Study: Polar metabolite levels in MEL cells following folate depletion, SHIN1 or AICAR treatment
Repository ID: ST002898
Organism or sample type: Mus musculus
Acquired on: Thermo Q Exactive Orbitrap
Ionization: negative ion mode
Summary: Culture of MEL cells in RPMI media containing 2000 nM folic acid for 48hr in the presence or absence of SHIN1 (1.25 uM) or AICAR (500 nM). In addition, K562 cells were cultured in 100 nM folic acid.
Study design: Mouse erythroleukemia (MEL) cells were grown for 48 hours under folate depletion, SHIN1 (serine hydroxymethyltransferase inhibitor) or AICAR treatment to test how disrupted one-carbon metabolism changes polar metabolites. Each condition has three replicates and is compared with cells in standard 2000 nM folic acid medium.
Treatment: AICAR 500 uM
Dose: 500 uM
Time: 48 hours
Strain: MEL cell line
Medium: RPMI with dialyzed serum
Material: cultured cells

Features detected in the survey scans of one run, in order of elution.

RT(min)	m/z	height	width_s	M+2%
4.76	189.057	1.2e5	11	-
4.76	227.019	1.2e5	37	-
4.76	154.087	1.1e5	64	-
4.76	525.072	1.0e5	10	-
4.76	198.004	9.9e4	11	-
4.76	206.030	8.2e4	13	-
4.78	89.027	5.2e5	17	-
4.78	89.028	3.7e5	7	-
4.78	228.126	3.6e5	31	-
4.78	221.039	2.6e5	20	-
4.78	473.035	2.0e5	23	-
4.78	131.035	1.1e5	36	-
4.78	183.077	1.0e5	40	-
4.78	116.983	9.2e4	60	-
4.78	89.030	8.5e4	13	-
4.78	412.073	7.8e4	31	-
4.81	307.084	6.3e5	23	-
4.81	221.021	2.6e5	6	-
4.81	243.080	2.1e5	24	-
4.81	407.064	2.0e5	41	-
4.81	169.014	1.6e5	27	-
4.81	234.061	1.4e5	49	-
4.81	163.051	1.0e5	28	-
4.81	506.095	9.3e4	10	-
4.81	201.051	8.5e4	18	-
4.81	141.006	7.7e4	23	-
4.81	517.064	7.7e4	11	-
4.81	393.067	7.6e4	20	-
4.83	204.051	9.5e5	29	-
4.83	307.112	6.8e5	43	-
4.83	73.029	6.0e5	21	-
4.83	112.004	4.8e5	21	-
4.83	509.078	4.4e5	21	-
4.83	117.023	3.8e5	24	-
4.83	481.023	3.7e5	28	-
4.83	117.015	3.6e5	18	-
4.83	307.030	2.0e5	31	-
4.83	194.042	1.9e5	27	-
4.83	121.041	1.8e5	39	-
4.83	256.236	1.3e5	39	-
4.83	221.045	1.2e5	10	-
4.83	267.062	1.1e5	16	-
4.83	117.053	1.1e5	24	-
4.83	175.041	1.0e5	26	-
4.83	181.062	9.9e4	26	-
4.83	258.986	9.2e4	21	-
4.83	252.022	8.2e4	24	-
4.83	101.061	7.6e4	60	-
4.83	314.051	7.3e4	59	-
4.86	182.990	9.5e5	36	-
4.86	218.030	7.1e5	27	-
4.86	98.025	3.4e5	17	-
4.86	111.008	3.4e5	6	-
4.86	253.019	3.1e5	34	-
4.86	165.019	3.0e5	76	-
4.86	172.001	2.1e5	14	-
4.86	174.012	2.1e5	24	-
4.86	96.993	1.9e5	11	-
4.86	141.019	1.2e5	33	-
4.86	117.026	1.0e5	17	-
4.86	229.134	9.0e4	36	-
4.86	163.113	7.8e4	59	-
4.86	170.997	7.3e4	54	-
4.88	391.032	1.1e6	16	-
4.88	564.089	1.0e6	21	-
4.88	479.083	5.0e5	21	-
4.88	393.048	4.0e5	26	-
4.88	83.014	3.7e5	16	-
4.88	420.046	2.5e5	28	-
4.88	156.075	1.9e5	19	-
4.88	306.087	1.7e5	18	-
4.88	303.016	1.4e5	17	-
4.88	112.040	1.4e5	77	-
4.88	147.045	1.4e5	14	-
4.88	351.057	1.2e5	26	-
4.88	360.057	8.6e4	39	-
4.88	925.099	7.8e4	10	-
4.88	199.170	7.1e4	69	-
4.90	421.043	1.0e6	23	-
4.90	114.019	7.2e5	39	-
4.90	392.064	4.2e5	24	-
4.90	172.025	3.8e5	41	-
4.90	365.053	3.0e5	27	-
4.90	333.046	2.6e5	29	-
4.90	325.004	2.5e5	31	-
4.90	345.027	2.5e5	18	-
4.90	119.035	2.5e5	43	-
4.90	390.036	2.4e5	20	-
4.90	383.046	2.4e5	24	-
4.90	435.058	2.1e5	24	-
4.90	549.089	1.9e5	16	-
4.90	546.090	1.8e5	23	-
4.90	472.094	1.6e5	27	-
4.90	261.025	1.4e5	17	-
4.90	301.067	1.4e5	43	-
4.90	392.051	1.3e5	29	-
4.90	315.083	1.2e5	33	-
4.90	198.965	1.2e5	28	-
4.90	390.067	8.6e4	34	-
4.90	325.184	7.7e4	62	-
